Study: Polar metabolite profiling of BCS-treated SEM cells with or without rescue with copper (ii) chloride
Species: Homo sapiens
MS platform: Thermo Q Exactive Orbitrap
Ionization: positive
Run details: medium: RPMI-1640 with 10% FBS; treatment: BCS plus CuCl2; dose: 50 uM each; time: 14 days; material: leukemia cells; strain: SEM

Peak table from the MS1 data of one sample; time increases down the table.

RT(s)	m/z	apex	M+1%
15	156.991	1.7e5	-
15	200.968	1.2e5	-
16	169.002	1.0e5	-
16	158.986	6.4e4	-
18	193.002	6.0e5	7
18	209.013	2.2e5	-
18	208.934	7.9e4	-
18	183.017	7.0e4	-
19	178.986	2.1e5	-
19	216.979	1.1e5	-
19	141.983	8.6e4	-
22	139.988	2.2e5	-
25	214.984	2.8e5	-
26	207.017	5.3e5	9
26	194.997	2.4e5	-
27	165.991	1.3e5	-
27	130.164	7.0e4	-
29	184.001	7.5e4	-
34	180.982	8.5e4	-
37	146.980	2.6e5	-
44	339.310	8.0e4	-
57	210.196	8.0e4	-
78	182.190	1.9e5	-
78	199.217	8.3e4	-
91	211.180	2.4e5	-
102	631.283	1.1e5	-
104	385.272	7.8e5	-
104	884.537	6.5e5	-
104	794.588	5.1e5	-
104	909.541	2.1e5	-
104	337.329	1.6e5	-
105	625.515	8.1e5	35
105	930.603	6.9e5	67
105	812.539	6.7e5	59
105	395.365	6.3e5	-
105	397.344	6.3e5	-
105	885.541	6.1e5	57
105	339.288	5.9e5	-
105	816.569	4.0e5	-
105	653.547	3.5e5	-
105	280.263	3.3e5	-
106	612.551	7.2e5	-
106	943.412	6.5e5	-
106	774.536	6.3e5	-
106	313.273	6.0e5	-
106	928.587	5.5e5	48
106	865.571	5.0e5	-
106	684.550	4.0e5	-
106	686.565	3.8e5	-
106	87.839	3.7e5	-
106	863.557	3.5e5	-
106	443.304	2.9e5	-
106	876.553	2.8e5	-
108	758.214	8.6e5	-
108	84.284	8.1e5	-
108	638.567	7.2e5	-
108	692.288	7.0e5	-
108	646.252	6.6e5	-
108	637.301	6.2e5	-
108	520.508	6.2e5	-
108	740.518	6.1e5	55
108	518.368	5.6e5	-
108	92.508	5.5e5	-
108	688.260	5.1e5	-
108	81.504	4.8e5	-
108	695.352	4.6e5	-
108	429.287	4.4e5	-
108	610.535	4.1e5	-
108	190.050	3.9e5	-
108	536.166	3.5e5	-
108	864.566	3.4e5	-
108	690.275	3.3e5	-
108	415.272	3.2e5	-
108	88.060	2.3e5	-
109	820.578	7.7e5	50
109	759.213	7.5e5	75
109	742.534	6.8e5	55
109	89.618	6.7e5	-
109	878.563	6.6e5	42
109	449.336	6.4e5	-
109	702.536	6.3e5	-
109	822.594	5.5e5	-
109	475.086	5.4e5	-
109	778.530	5.1e5	70
109	90.177	5.0e5	-
109	824.610	4.8e5	-
109	589.565	4.7e5	-
109	92.620	4.0e5	-
109	92.844	3.9e5	-
109	738.537	3.6e5	-
109	83.616	2.1e5	-
111	87.397	8.2e5	-
111	462.966	8.1e5	-
111	742.570	7.5e5	-
111	870.989	7.3e5	-
111	87.175	6.9e5	-
111	84.396	6.5e5	-
111	764.594	6.0e5	-
111	86.951	5.5e5	-
111	392.253	5.0e5	-
